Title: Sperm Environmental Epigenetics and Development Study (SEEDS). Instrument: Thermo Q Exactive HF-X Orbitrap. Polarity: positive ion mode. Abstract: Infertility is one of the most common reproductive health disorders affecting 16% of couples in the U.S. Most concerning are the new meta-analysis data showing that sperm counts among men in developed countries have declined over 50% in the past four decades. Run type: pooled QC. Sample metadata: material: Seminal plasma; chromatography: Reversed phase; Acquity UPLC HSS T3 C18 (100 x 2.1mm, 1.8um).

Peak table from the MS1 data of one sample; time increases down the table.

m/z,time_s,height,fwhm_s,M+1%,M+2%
122.9750,418,1.4e6,40,-,-
486.2763,420,6.5e6,5,-,-
486.0257,420,5.7e6,11,-,-
358.1971,420,1.9e6,8,-,-
605.3062,420,1.5e6,13,-,-
758.6184,420,1.4e6,9,144,-
759.3720,420,1.1e6,27,-,-
679.9385,421,2.3e7,5,-,-
300.2168,421,3.5e6,5,-,-
605.0547,421,1.5e6,14,-,-
272.1854,423,3.1e6,9,-,-
500.5298,423,2.9e6,14,69,-
500.7806,423,2.8e6,9,-,-
637.8198,423,2.7e6,6,-,-
741.1279,423,1.3e6,8,-,-
740.8769,423,1.3e6,8,-,-
677.5834,423,9.2e5,16,-,-
193.0836,426,5.2e6,9,9,-
504.2707,426,1.3e6,8,-,-
486.5290,427,5.3e6,9,39,-
486.7800,427,4.5e6,8,-,-
854.4207,427,3.8e6,8,-,-
563.3079,427,3.0e6,9,-,-
118.9791,429,1.3e7,55,-,-
166.9849,429,9.8e6,24,-,-
577.7672,429,6.3e6,5,-,-
776.3883,429,5.6e6,8,38,-
577.5165,429,5.4e6,5,75,-
174.0288,429,1.9e6,203,-,-
213.1098,429,1.0e6,6,-,-
134.9965,430,9.2e6,14,-,-
677.3315,430,1.6e6,8,90,-
364.6995,432,1.1e6,9,-,-
633.0437,434,2.8e7,5,-,-
632.4713,434,1.8e7,5,-,-
633.1869,434,1.5e7,5,-,-
749.5589,434,1.2e7,5,-,-
749.3918,434,8.8e6,5,134,-
553.7887,434,7.8e6,5,-,-
642.6229,434,7.4e6,5,-,-
633.3299,434,6.7e6,5,-,-
749.8930,434,5.9e6,5,-,-
553.6634,434,5.8e6,5,-,-
642.7660,434,5.4e6,5,-,-
642.4797,434,5.0e6,5,-,-
749.2244,434,3.5e6,5,-,-
642.9094,434,3.4e6,5,-,-
255.1702,434,1.6e6,9,-,-
567.2866,434,1.3e6,10,-,-
679.9354,434,1.3e6,6,-,-
885.2577,435,2.6e7,6,18,-
885.6584,435,2.6e7,6,-,-
885.8591,435,1.8e7,6,-,-
885.0574,435,9.3e6,6,-,-
886.0598,435,9.0e6,6,-,-
559.1666,435,3.9e6,5,-,-
559.5426,435,2.9e6,5,-,-
899.2697,435,2.6e6,6,-,-
899.4703,435,1.6e6,8,-,-
751.5594,435,1.4e6,10,-,-
436.2694,435,1.1e6,17,-,-
899.8722,435,1.0e6,8,-,-
745.2201,437,2.8e7,6,110,-
894.2635,437,2.4e7,6,5,-
894.4640,437,2.2e7,6,-,-
745.7212,437,2.1e7,6,-,-
894.0631,437,1.9e7,6,16,-
894.6643,437,1.4e7,6,-,-
639.0470,437,1.3e7,6,-,-
638.9037,437,1.2e7,6,-,-
639.1902,437,1.1e7,6,-,-
745.0532,437,1.1e7,6,44,-
794.2039,437,1.0e7,5,-,-
794.0033,437,9.6e6,5,-,-
794.4043,437,8.6e6,5,-,-
893.8625,437,8.3e6,5,90,-
639.3335,437,7.5e6,6,-,-
559.2919,437,4.4e6,6,-,-
211.1441,437,4.3e6,11,-,-
639.4767,437,4.0e6,6,-,-
559.4172,437,3.2e6,6,-,-
486.7808,437,2.7e6,6,-,-
899.0696,437,1.9e6,8,-,-
636.3206,437,1.5e6,5,-,-
899.6709,437,1.4e6,8,-,-
479.3118,438,6.9e6,6,26,-
953.9791,438,5.2e6,8,68,-
954.3126,438,3.8e6,14,-,-
616.3250,438,3.4e6,8,-,-
802.8087,438,3.3e6,5,-,-
953.8118,438,2.9e6,8,186,-
616.5259,438,2.6e6,8,-,-
636.2098,438,9.5e5,6,134,-
818.4133,438,9.3e5,5,-,-
605.8109,440,2.3e7,8,95,-
606.5629,440,1.0e7,5,-,-
239.0889,440,7.1e6,6,-,-
808.4155,440,3.2e6,6,-,-
878.2677,440,1.8e6,5,-,-
616.1245,440,1.8e6,8,-,-
